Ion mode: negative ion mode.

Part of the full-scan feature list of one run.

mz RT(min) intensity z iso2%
1198.101 2.27 1.2e2 1 -
227.023 2.27 1.2e2 - -
1544.107 2.27 1.1e2 1 88
320.961 2.27 9.1e1 - -
1170.062 2.27 8.6e1 - -
1172.059 2.28 1.2e3 1 58
274.988 2.28 3.6e2 - -
373.261 2.28 2.8e2 - -
241.001 2.28 2.7e2 - -
534.094 2.28 1.4e2 - -
1180.061 2.28 1.3e2 1 74
1120.146 2.28 1.1e2 1 -
292.084 2.28 1.1e2 - -
749.083 2.28 1.0e2 - -
194.012 2.28 8.9e1 - -
1156.095 2.28 8.8e1 - -
1251.017 2.28 8.3e1 1 60
371.992 2.29 3.9e3 - -
1171.053 2.29 9.1e2 - -
1142.101 2.29 1.4e2 1 -
895.969 2.29 1.3e2 - -
796.007 2.29 1.1e2 - -
797.999 2.30 1.3e3 - -
800.004 2.30 3.3e2 - -
767.072 2.30 3.0e2 - -
896.976 2.30 1.2e2 1 -
1282.212 2.31 4.7e2 1 36
769.053 2.31 3.5e2 1 -
718.045 2.31 2.8e2 1 -
909.156 2.32 7.2e2 1 26
536.110 2.33 3.4e2 1 19
470.958 2.34 1.6e2 - -
418.079 2.38 8.3e1 - -
464.068 2.39 8.1e2 - -
466.066 2.39 1.4e2 - -
224.055 2.40 2.2e2 - -
163.039 2.41 7.0e1 - -
341.088 2.44 3.7e2 - -
303.070 2.46 2.0e2 - -
431.995 2.54 8.6e1 - -
406.027 2.57 6.3e2 1 24
176.034 2.57 7.6e1 - -
479.039 2.58 3.8e2 - -
463.044 2.58 2.9e2 1 14
477.026 2.59 2.6e2 1 -
422.023 2.59 1.1e2 - -
316.074 2.66 1.9e2 - -
414.991 2.66 9.5e1 - -
450.054 2.68 2.8e2 - -
322.091 2.68 9.9e1 - -
466.045 2.69 7.5e1 - -
404.004 2.83 7.1e1 1 -
478.074 2.87 3.0e3 - -
479.085 2.87 7.5e2 - -
480.084 2.87 6.8e2 1 -
414.092 2.87 8.3e1 - -
432.099 2.93 1.4e2 - -
387.057 2.97 7.7e2 - -
388.054 2.97 6.6e2 - -
484.973 2.97 1.5e2 - -
727.192 2.98 1.5e2 - -
422.042 3.12 1.3e3 1 7
421.049 3.12 1.2e3 - -
863.075 3.12 8.3e1 - -
436.038 3.13 6.0e2 1 15
518.959 3.13 2.0e2 - -
508.096 3.14 2.9e2 1 -
323.132 3.16 6.6e2 1 -
605.159 3.21 2.2e2 - -
285.058 3.21 2.2e2 1 -
161.082 3.21 7.6e1 - -
343.068 3.31 7.2e1 - -
591.020 3.37 2.5e2 1 19
1038.121 3.37 1.3e2 - -
493.090 3.38 3.2e3 - -
494.097 3.38 2.7e3 1 6
428.104 3.38 5.1e2 1 15
985.216 3.38 1.7e2 - -
962.154 3.38 1.0e2 - -
940.163 3.39 7.0e2 - -
450.049 3.39 4.0e2 - -
993.078 3.39 3.3e2 1 39
572.060 3.39 2.7e2 - -
942.167 3.39 2.3e2 - -
1442.151 3.39 2.2e2 1 -
860.205 3.39 1.5e2 - -
1441.147 3.39 1.5e2 - -
463.051 3.39 1.1e2 - -
1486.191 3.39 8.7e1 1 -
448.045 3.40 3.0e3 - -
449.032 3.40 2.2e3 - -
447.686 3.40 8.3e2 - -
815.156 3.40 5.2e2 1 23
895.113 3.40 4.0e2 1 32
948.026 3.40 3.9e2 1 39
447.550 3.40 3.8e2 - -
479.044 3.40 2.8e2 1 21
527.011 3.40 2.3e2 - -
917.098 3.40 1.6e2 - -
259.014 3.40 1.3e2 - -
290.983 3.40 1.3e2 - -
919.076 3.40 1.2e2 - -
1397.108 3.40 1.1e2 - -
933.064 3.40 1.0e2 - -
248.846 3.40 7.9e1 - -
545.015 3.40 7.7e1 - -
1396.085 3.40 7.3e1 - -
388.076 3.41 1.7e2 - -
1399.093 3.41 8.6e1 - -
545.972 3.42 1.8e2 - -
445.034 3.42 6.9e1 - -
451.051 3.43 2.0e2 - -
223.059 3.44 4.0e2 - -
385.112 3.44 1.6e2 - -
160.040 3.49 6.6e1 - -
493.089 3.51 9.4e1 - -
388.073 3.52 3.7e2 - -
446.114 3.54 1.2e2 - -
755.204 3.56 1.0e2 1 -
508.095 3.70 1.4e2 - -
739.202 3.75 2.4e3 1 10
838.130 3.75 1.1e2 - -
594.145 3.76 8.8e1 - -
435.064 3.79 7.2e2 - -
436.058 3.79 7.0e2 - -
437.068 3.79 1.2e2 - -
450.054 3.80 6.1e2 1 17
520.976 3.80 1.2e2 - -
423.062 3.81 9.2e2 - -
424.058 3.81 5.9e2 1 -
861.105 3.82 1.2e2 - -
385.095 3.84 3.0e3 - -
205.044 3.84 1.1e3 - -
386.112 3.84 9.7e2 - -
223.057 3.84 8.8e2 - -
824.145 3.84 5.3e2 1 17
247.059 3.84 4.2e2 - -
530.035 3.84 4.2e2 - -
190.025 3.84 3.0e2 - -
387.121 3.84 2.3e2 - -
1211.279 3.84 2.1e2 - -
206.054 3.84 2.1e2 - -
325.090 3.84 1.4e2 - -
860.123 3.84 1.1e2 - -
769.219 3.84 1.0e2 - -
870.157 3.84 9.7e1 - -
221.080 3.84 6.6e1 - -
164.047 3.85 1.8e2 - -
551.176 3.85 1.3e2 1 13
468.150 3.88 1.4e2 - -
232.072 3.89 1.7e2 - -
233.067 3.90 8.8e1 - -
479.057 3.92 1.7e3 - -
575.979 3.92 2.8e2 1 19
1008.047 3.92 2.2e2 - -
955.129 3.92 1.9e2 - -
711.108 3.92 1.7e2 1 -
953.122 3.92 9.0e1 - -
873.159 3.92 7.5e2 1 41
509.053 3.92 3.6e2 1 20
493.057 3.92 3.1e2 1 -
480.068 3.92 2.5e2 - -
861.169 3.92 1.1e2 1 34
475.048 3.92 8.5e1 - -
525.048 3.92 7.7e1 - -
877.174 3.92 7.4e1 - -
481.058 3.94 3.4e2 - -
506.118 3.94 2.1e2 - -
389.124 3.96 1.3e2 - -
824.149 3.97 1.1e2 1 -
385.108 3.98 1.3e3 1 4
205.049 3.98 3.6e2 - -
223.061 3.98 2.9e2 - -
247.060 3.98 1.4e2 - -
190.026 3.98 9.7e1 - -
485.032 3.98 6.9e1 1 -
519.184 3.99 1.3e2 1 -
681.239 3.99 1.1e2 - -
431.191 4.03 2.4e2 1 -
307.086 4.03 1.6e2 - -
389.127 4.03 7.8e1 1 -
369.083 4.05 3.3e2 1 -
490.136 4.08 7.3e1 - -
755.207 4.10 7.1e1 1 -
443.107 4.11 7.4e1 - -
648.157 4.15 2.0e2 2 -
1341.332 4.15 2.0e2 1 38
369.083 4.17 1.7e2 1 -
460.132 4.17 1.0e2 - -
659.120 4.18 8.4e1 - -
593.142 4.26 2.9e3 1 -
692.066 4.26 1.5e2 - -
693.068 4.26 1.2e2 - -
646.063 4.26 8.9e1 1 -
322.091 4.27 2.9e2 - -
402.087 4.27 2.1e2 1 -
420.036 4.28 8.5e1 - -
535.192 4.32 1.2e2 - -
436.073 4.34 3.3e2 - -
591.166 4.36 7.9e1 - -
